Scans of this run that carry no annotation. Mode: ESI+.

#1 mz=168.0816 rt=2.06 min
149.115:100 131.105:31 117.090:27 141.052:13 150.118:13 127.038:9 111.005:9 126.030:9 149.002:7 125.020:7 109.024:7 111.081:6 97.103:6 98.038:6 123.114:6 125.059:6 127.997:6 139.076:6 151.077:6 166.141:6 105.029:5 121.106:5 154.021:5 107.084:5 110.035:5 142.978:5 149.095:5 149.965:5

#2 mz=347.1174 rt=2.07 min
185.079:100 125.058:30 153.053:29 139.039:19 186.086:18 154.059:13 105.036:11 95.010:11 193.050:11 140.039:9 183.027:8 109.027:7 197.083:7 122.083:7 135.044:7 136.092:7 170.057:7 155.104:7 107.010:6 164.075:6 218.090:6 275.202:6 167.106:6 211.089:6 261.141:6 339.215:6 106.039:6 117.002:6

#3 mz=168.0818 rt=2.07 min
149.116:100 117.089:30 131.105:25 126.027:12 150.114:12 125.056:8 111.007:8 113.059:6 166.025:6 103.037:6 151.046:5 105.033:5 107.069:5 141.054:5 107.084:5 148.077:4 118.099:4 154.023:4 109.028:4 112.043:4 135.077:4 144.957:4 149.965:4

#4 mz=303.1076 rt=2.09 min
137.058:100 122.034:19 138.059:9 94.039:9 181.061:8 152.060:6 149.061:6 153.068:6 273.108:5 245.078:4 303.103:4 141.067:4 177.110:4 95.045:4 115.048:4 197.056:4 227.161:4 286.273:4 301.107:4 131.047:4 154.075:4 165.076:4 241.083:4 285.161:4 107.073:3 285.108:3 109.103:3 111.112:3

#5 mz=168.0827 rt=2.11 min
149.115:100 131.104:14 150.119:10 141.089:9 117.089:8 121.049:6 127.045:6 109.962:6 149.056:5 162.989:5 150.064:5 107.086:5 118.095:5 148.074:5 149.967:5 152.100:5 124.046:4 137.026:4 139.075:4 121.029:4 151.072:4

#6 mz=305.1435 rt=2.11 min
137.057:100 122.035:23 138.059:13 243.087:11 153.070:10 94.039:10 251.122:9 285.277:9 111.114:7 149.065:7 273.103:7 301.139:7 226.050:6 165.071:6 151.035:6 141.073:5 152.057:5 155.037:5 123.034:5 155.084:5 163.053:5 257.156:5 262.141:5 303.287:5 136.931:5 219.213:5 242.087:5 253.092:5

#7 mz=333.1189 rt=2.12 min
149.058:100 137.058:29 105.031:21 167.068:21 106.035:7 150.062:7 94.036:6 163.075:5 104.914:5 146.039:5 171.059:5 185.105:5 197.063:5 129.049:4 144.998:4 184.051:4 119.047:4 147.038:4 179.060:4 277.091:4 122.035:4 201.043:4 257.077:4 103.051:4 151.038:4 215.047:4 219.973:4 304.133:4

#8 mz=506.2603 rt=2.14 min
203.049:100 429.240:78 180.115:72 216.095:72 130.049:68 500.935:60 500.274:57 394.221:56 344.195:54 129.101:53 169.167:53 185.079:50 341.182:50 504.148:50 147.074:47 380.213:47 307.112:46 388.217:44 257.160:43 382.718:43 105.064:42 167.116:40 151.079:39 183.148:39 214.092:38 435.129:38 393.709:36 415.741:36

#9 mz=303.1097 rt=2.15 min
137.058:100 122.035:27 138.061:19 260.053:12 198.061:10 181.062:9 219.133:9 285.280:9 285.114:8 149.060:8 169.064:7 117.092:7 212.046:7 152.061:6 273.110:6 161.075:6 172.105:6 105.032:6 117.072:6 137.105:6 183.089:6 266.054:6 130.058:5 270.048:5 143.118:5 171.099:5 179.065:5 277.081:5

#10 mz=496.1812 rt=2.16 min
185.079:100 153.052:39 281.098:29 227.088:27 170.055:20 317.117:15 299.110:14 186.083:13 209.078:11 125.055:11 139.033:10 194.049:10 278.075:10 238.140:9 349.111:9 382.834:9 137.056:8 154.058:8 133.049:8 228.093:8 191.059:8 223.056:8 259.079:8 274.081:8 235.098:7 325.099:7 348.128:7 97.028:7

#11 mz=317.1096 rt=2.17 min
149.057:100 177.089:48 171.098:47 105.032:39 209.078:38 227.089:26 197.077:25 281.095:18 263.091:16 194.055:14 150.063:13 106.037:11 264.091:11 153.085:10 225.074:9 251.086:9 210.080:9 133.027:8 299.114:7 170.054:7 123.081:6 133.047:6 137.026:6 148.047:6 158.092:6 121.099:6 235.058:6 107.050:5

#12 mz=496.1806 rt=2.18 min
185.078:100 209.077:31 281.101:19 153.053:18 227.088:17 154.059:14 317.120:13 299.115:13 347.131:12 282.102:10 125.058:10 186.081:10 194.056:8 170.056:7 311.109:6 133.046:6 221.045:6 318.121:6 139.038:5 115.037:5 210.082:5 178.062:5 187.082:5 221.074:5 300.119:5 228.089:4 139.070:4 319.118:4

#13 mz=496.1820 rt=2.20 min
185.079:100 281.099:35 227.089:32 299.110:28 153.052:27 209.080:23 154.058:23 317.121:20 186.082:15 311.110:14 300.114:13 277.091:12 197.077:11 133.046:11 170.053:10 337.101:10 110.036:10 125.057:9 166.059:9 139.034:9 453.140:7 173.787:7 347.130:7 111.045:7 433.136:7 264.144:7 239.984:6 282.108:6

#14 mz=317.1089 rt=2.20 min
149.059:100 105.031:45 177.088:39 209.078:31 197.080:23 263.090:22 194.055:15 150.062:14 227.088:13 219.105:13 178.091:12 210.080:11 251.089:10 171.095:9 184.072:9 181.047:8 281.098:8 164.049:8 185.079:8 201.125:7 235.093:7 163.034:7 268.059:7 142.085:6 163.077:6 195.068:6 206.047:6 223.089:6

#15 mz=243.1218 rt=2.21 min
197.126:100 132.100:16 129.065:14 198.129:13 151.109:10 207.138:10 211.132:9 227.062:7 167.102:7 152.994:7 169.130:7 111.116:7 145.104:7 212.031:6 232.089:6 139.040:6 153.086:6 197.016:6 198.058:6 95.086:6 165.054:6 191.056:6 206.070:6 124.086:6 129.099:6 177.089:6 181.090:6 179.010:5

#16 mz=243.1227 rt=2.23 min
197.125:100 132.099:20 198.128:13 241.147:13 129.061:9 127.074:6 141.063:6 183.066:6 207.138:6 170.113:6 115.055:6 178.090:6 185.004:6 198.996:6 121.099:5 174.093:5 109.066:5 172.100:5 205.123:5 223.122:5 113.097:5 191.106:5 195.134:5 201.134:5 206.090:5 219.192:5 225.149:5 105.031:5

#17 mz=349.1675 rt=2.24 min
185.079:100 154.056:22 186.083:19 153.053:13 211.075:13 209.072:10 125.060:10 139.038:9 115.074:7 305.067:7 129.043:7 185.045:7 293.108:7 340.197:7 105.030:6 114.891:6 131.085:6 227.071:6 253.092:6 121.063:6 155.084:6 231.084:6 146.058:6 213.049:6 285.074:6 315.083:6 329.192:6 111.045:6

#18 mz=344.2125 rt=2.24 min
163.073:100 105.031:44 185.078:24 327.198:18 164.076:14 153.051:7 328.199:7 154.061:6 177.111:5 95.011:5 106.036:4 123.041:4 329.198:4 139.039:4 157.103:3 181.056:3 133.086:3 238.997:3

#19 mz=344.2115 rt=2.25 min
163.074:100 105.032:48 327.199:23 164.076:16 185.078:13 187.104:7 133.084:7 125.056:6 154.061:5 177.107:4 106.037:4 215.097:3 283.171:3 267.103:3 331.070:3

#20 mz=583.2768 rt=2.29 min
365.136:100 267.120:88 310.209:52 147.073:51 283.154:36 187.142:36 129.100:34 535.218:33 130.050:32 185.088:31 223.104:30 529.749:27 239.118:26 245.186:26 216.100:25 157.092:24 541.599:23 328.085:22 481.252:21 581.249:21 336.119:20 401.093:20 425.151:20 521.250:20 530.265:20 268.160:20 297.172:20 337.100:20

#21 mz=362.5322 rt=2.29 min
163.073:100 105.032:31 343.150:22 164.077:20 143.115:10 106.035:9 339.194:7 171.111:7 344.153:6 302.037:5 306.183:5 338.871:5 221.060:5 224.174:5 302.113:5 321.099:4 206.087:4 218.152:4 360.113:4 169.197:4 281.187:4 149.058:4 329.116:4 345.236:4 155.101:4 230.062:4 270.064:4 315.231:4

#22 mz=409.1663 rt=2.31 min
265.142:100 218.125:93 181.085:90 251.132:90 241.135:87 328.128:87 210.145:83 287.062:83 332.116:80 364.147:80 123.043:77 392.235:77 227.053:73 227.089:73 249.110:73 261.096:73 369.180:73 370.136:73 215.056:70 231.203:70 266.074:70 275.198:70 391.417:70 129.097:67 167.075:67 189.126:67 341.989:67 407.220:67

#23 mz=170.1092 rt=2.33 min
152.104:100 153.107:12 111.043:7 124.107:7 112.075:6 155.034:5 123.078:5 138.062:4 130.004:4 137.090:4 147.067:4 122.951:4 135.102:4 108.082:4 132.004:4 139.094:4 111.076:4 124.086:4 127.081:4 128.017:4 146.032:4 157.106:4 109.063:4 143.106:4 145.058:4 152.947:4 154.033:4 130.040:3

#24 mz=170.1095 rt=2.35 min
152.105:100 123.079:17 96.044:12 153.109:11 134.096:11 111.077:9 147.033:8 105.069:8 148.045:7 124.111:7 127.095:7 126.953:6 128.110:6 146.032:6 110.093:6 121.099:6 125.114:6 123.989:6 137.957:6 150.974:6 109.099:5 112.075:5 141.066:5

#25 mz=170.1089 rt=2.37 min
152.104:100 153.110:22 124.111:15 110.094:11 93.065:11 156.101:11 83.043:10 168.105:8 153.087:7 109.061:7 132.001:6 154.108:6 109.087:6 112.074:6 107.083:6 117.064:6 128.106:6 134.090:6 101.021:5 123.080:5 125.056:5 150.050:5 164.141:5 111.079:5 108.080:5 126.094:5

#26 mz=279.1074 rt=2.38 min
120.079:100 121.082:74 243.121:63 103.051:53 277.172:53 277.104:50 141.089:48 250.105:47 141.070:44 172.019:44 159.086:42 249.022:40 151.072:39 252.128:39 109.062:37 183.100:37 203.036:37 132.105:35 191.023:35 223.169:35 260.154:35 167.150:34 172.048:34 193.125:34 194.967:34 217.128:34 241.012:34 153.055:32

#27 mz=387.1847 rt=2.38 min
207.136:100 133.085:20 371.223:18 163.111:17 95.083:14 123.079:13 189.125:11 385.150:11 161.130:10 113.059:9 177.112:9 135.115:9 134.039:9 221.136:8 149.097:7 209.074:7 208.137:7 209.162:7 372.224:7 134.068:6 150.101:6 228.022:6 265.163:6 105.069:6 131.076:6 147.115:6 173.022:6 177.054:6

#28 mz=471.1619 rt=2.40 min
283.144:100 199.145:93 356.175:93 172.109:86 299.144:86 411.186:79 129.099:76 200.047:76 211.138:76 125.018:72 128.044:72 335.192:72 403.106:72 454.017:72 105.034:69 140.045:69 311.097:69 313.036:69 325.149:69 326.111:69 105.067:66 122.081:66 130.056:66 132.096:66 142.961:66 323.081:66 417.121:66 427.092:66

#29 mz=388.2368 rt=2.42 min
371.224:100 133.084:44 372.226:19 373.231:15 177.110:15 221.135:14 251.045:14 149.019:8 163.070:7 167.030:7 239.143:7 248.056:6 131.064:5 165.128:5 109.066:5 149.060:5 134.084:5 209.150:5 327.085:5 359.118:5 95.084:5 121.099:5 113.974:5 159.078:5 189.126:5 227.173:5 370.139:5 113.055:4

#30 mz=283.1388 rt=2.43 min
265.136:100 107.048:38 189.167:36 95.084:33 149.099:33 205.092:33 267.164:33 281.137:32 111.081:31 195.170:31 137.129:29 143.054:29 153.128:29 177.089:29 191.072:29 247.235:29 179.105:28 212.107:28 265.250:28 266.145:28 267.117:28 164.151:27 240.031:27 245.215:27 281.027:27 135.099:26 217.122:26 224.135:26

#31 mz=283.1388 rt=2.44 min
281.137:100 265.142:72 251.091:49 247.242:39 266.145:35 207.101:34 149.105:33 225.110:29 245.091:29 247.127:29 101.058:28 144.107:28 211.083:28 99.080:27 139.075:27 169.088:27 213.168:27 266.184:27 123.078:26 137.098:26 251.121:26 253.017:26 257.118:26 263.169:26 105.030:24 163.141:24 185.155:24 209.185:24

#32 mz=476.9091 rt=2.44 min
143.116:100 186.121:87 171.112:79 134.042:71 195.086:52 301.151:51 443.258:47 431.689:42 245.075:40 198.117:36 474.248:35 371.732:34 418.901:34 475.259:34 115.083:32 196.107:32 242.075:32 386.226:32 470.913:32 474.657:32 163.070:31 265.105:31 265.137:31 273.065:31 321.090:31 423.218:31 426.070:31 267.143:30

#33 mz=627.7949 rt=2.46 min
283.148:100 365.131:75 366.139:32 467.193:31 461.246:29 265.137:25 551.294:24 253.092:21 419.243:19 313.155:19 347.697:18 425.237:17 412.210:16 447.239:16 269.105:16 270.960:16 411.702:16 508.281:16 553.003:16 106.049:15 201.119:15 305.102:15 422.122:15 518.277:15 520.175:15 543.316:15 134.993:14 296.090:14

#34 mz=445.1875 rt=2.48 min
265.142:100 247.130:17 266.144:14 248.135:3

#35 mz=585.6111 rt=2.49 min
110.069:100 365.134:87 129.100:79 579.634:73 203.066:70 297.153:67 337.094:60 284.149:59 225.134:57 343.198:54 159.110:52 477.264:51 480.215:49 542.630:49 174.067:48 187.111:48 457.302:48 544.789:48 120.080:46 189.086:44 550.315:44 185.112:43 281.134:43 308.103:43 399.260:43 489.151:43 496.929:43 550.607:43

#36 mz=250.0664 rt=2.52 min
193.062:100 184.057:48 98.973:44 113.063:25 235.101:23 149.055:23 161.012:23 239.111:23 162.043:22 163.077:21 176.032:20 219.136:20 243.053:20 151.062:19 198.245:19 217.049:19 232.153:19 174.025:19 222.042:19 140.981:18 206.085:18 233.151:18 109.101:17 173.132:17 211.008:17 238.024:17 248.154:17 110.974:16

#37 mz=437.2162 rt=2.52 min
435.262:100 152.063:76 277.118:76 131.067:74 141.092:74 257.093:74 250.077:71 365.089:71 270.146:68 278.132:68 217.964:65 403.158:65 421.153:65 219.019:62 325.189:62 341.118:62 417.253:62 123.993:59 129.063:59 137.054:59 192.077:59 265.163:59 286.065:59 419.178:59 97.972:56 120.080:56 239.145:56 251.120:56

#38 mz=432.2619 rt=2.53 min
415.251:100 133.084:30 416.253:29 177.111:21 221.135:16 265.163:12 371.227:8 327.195:7 251.123:7 417.258:6 239.151:6 309.186:6 134.084:5 430.364:5 272.084:5 288.089:4 114.099:4 181.045:4 195.123:4 201.103:4 250.077:4 287.089:4 149.019:4 107.084:4 122.094:4 222.139:3 283.081:3 317.045:3

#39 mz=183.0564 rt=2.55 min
123.042:100 155.069:56 140.045:34 95.047:29 124.045:18 125.022:8 165.048:6 141.050:5 97.026:5 107.084:5 97.966:5 149.054:5 166.090:4 165.089:4 107.010:4 125.059:3 127.069:3 146.058:3 169.078:3 121.099:3 147.033:3

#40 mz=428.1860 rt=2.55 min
124.998:100 184.074:98 121.086:73 212.985:73 195.036:66 282.181:66 114.053:61 229.007:59 318.157:59 98.981:56 133.105:56 173.132:56 191.083:56 223.136:56 240.096:56 413.374:56 149.065:54 181.047:51 216.019:51 217.126:51 243.131:51 306.138:51 312.150:51 338.165:51 351.231:51 375.217:51 105.032:49 127.074:49

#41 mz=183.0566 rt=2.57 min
123.042:100 155.069:49 140.045:23 95.047:12 124.044:12 153.053:9 181.048:9 125.023:7 156.076:7 170.054:6 125.056:5 141.955:4 97.966:4 155.104:3 159.963:3

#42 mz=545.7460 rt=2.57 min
337.104:100 365.135:81 233.078:62 343.101:55 167.068:53 182.048:48 120.077:44 220.103:41 115.087:38 338.106:38 536.760:38 267.130:36 295.114:36 283.147:35 245.047:34 513.228:33 538.766:33 156.123:32 298.158:32 398.705:32 232.071:31 402.165:31 413.709:31 297.146:29 366.107:29 453.286:29 130.090:28 213.043:28

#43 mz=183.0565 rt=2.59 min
123.043:100 155.068:49 140.044:26 170.053:18 153.054:18 95.048:14 124.046:13 154.063:12 141.957:11 181.047:8 141.048:8 125.058:8 151.067:7 156.072:7 181.085:6 97.027:4 97.966:4 169.051:4 99.044:4 171.057:4 113.965:3

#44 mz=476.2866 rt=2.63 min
459.276:100 133.084:27 221.138:21 177.111:19 461.281:14 265.160:13 460.279:13 137.057:8 327.197:7 371.234:7 352.052:6 273.082:6 189.099:5 239.154:5 360.178:5 397.179:5 161.063:5 193.051:5 240.068:5 245.078:5 134.087:5 144.059:5 167.067:5 182.063:5 257.147:5 269.078:5 294.070:5 324.118:5

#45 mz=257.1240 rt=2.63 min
187.069:100 173.161:72 121.101:70 103.072:67 117.094:67 195.111:65 160.047:63 179.004:63 111.076:60 201.179:60 207.130:58 219.213:58 222.119:58 130.072:56 187.160:56 217.084:56 152.986:53 161.134:53 186.087:53 187.013:53 106.086:51 125.058:51 157.083:51 167.103:51 189.006:51 238.045:51 119.086:49 163.076:49

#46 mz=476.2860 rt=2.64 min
459.276:100 133.084:32 460.282:26 177.109:19 265.161:15 221.137:15 461.285:6 249.103:6 283.171:6 277.142:5 310.189:5 163.047:4 200.100:4 398.731:4 412.234:4 207.135:4 391.112:4 460.329:4 178.133:4 275.079:4 353.208:4 172.116:4 179.071:4 265.104:4 329.108:4 338.111:4 110.970:4 124.040:4

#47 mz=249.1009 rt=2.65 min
128.059:100 187.075:69 161.058:66 115.051:58 189.088:52 157.065:51 144.055:42 221.119:41 116.061:39 160.050:35 132.055:32 159.077:31 231.100:30 205.080:28 142.076:26 199.070:26 167.039:24 105.032:22 105.067:22 107.086:21 117.070:21 163.074:21 190.101:21 191.136:21 216.095:21 122.033:20 133.064:20 147.046:20

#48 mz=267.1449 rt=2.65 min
249.110:100 250.113:26 115.053:10 231.102:9 265.139:9 129.067:8 187.073:7 203.066:7 144.055:6 199.067:6 237.109:5 265.101:5 205.081:5 206.088:5 189.052:5 219.098:5 145.065:5 131.083:4 139.050:4 170.068:4 128.057:4 204.075:4 231.137:4 161.058:4 173.057:4 103.055:4 116.058:4 161.093:4

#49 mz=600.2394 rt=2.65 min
249.109:100 267.120:55 268.123:17 159.079:15 250.115:15 365.139:11 187.071:10 231.102:9 219.099:9 204.076:9 216.081:7 189.086:6 251.122:6 252.131:5 233.115:5 206.089:5 411.161:4 480.120:4 131.083:4 145.057:4 235.079:4 209.129:4 269.126:4 141.069:3 232.107:3 221.114:3 429.148:3 312.083:3

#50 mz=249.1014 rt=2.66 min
187.074:100 141.069:88 115.051:77 159.078:65 231.100:63 219.100:55 205.079:49 129.068:46 189.089:43 204.074:41 221.115:39 128.061:35 157.065:31 116.058:29 161.094:29 171.081:29 144.057:27 207.099:27 132.056:27 158.067:27 127.052:24 203.070:24 173.090:22 146.068:22 199.074:22 231.138:22 169.072:20 201.091:20

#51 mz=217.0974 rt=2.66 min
173.079:100 155.069:54 111.042:35 189.088:22 199.094:10 128.059:8 201.087:8 141.069:8 156.074:8 159.079:7 174.079:6 131.046:6 103.050:6 157.061:5 181.066:5 145.063:4 148.038:4 175.067:4 135.016:4 145.087:4 171.048:4 177.007:4 129.088:3 115.053:3 127.078:3 146.077:3 191.110:3 197.113:3

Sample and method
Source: Homo sapiens
Mass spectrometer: maXis
Study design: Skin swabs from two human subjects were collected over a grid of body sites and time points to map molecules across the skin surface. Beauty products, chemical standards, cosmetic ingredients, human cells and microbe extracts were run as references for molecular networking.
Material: skin swab
Project: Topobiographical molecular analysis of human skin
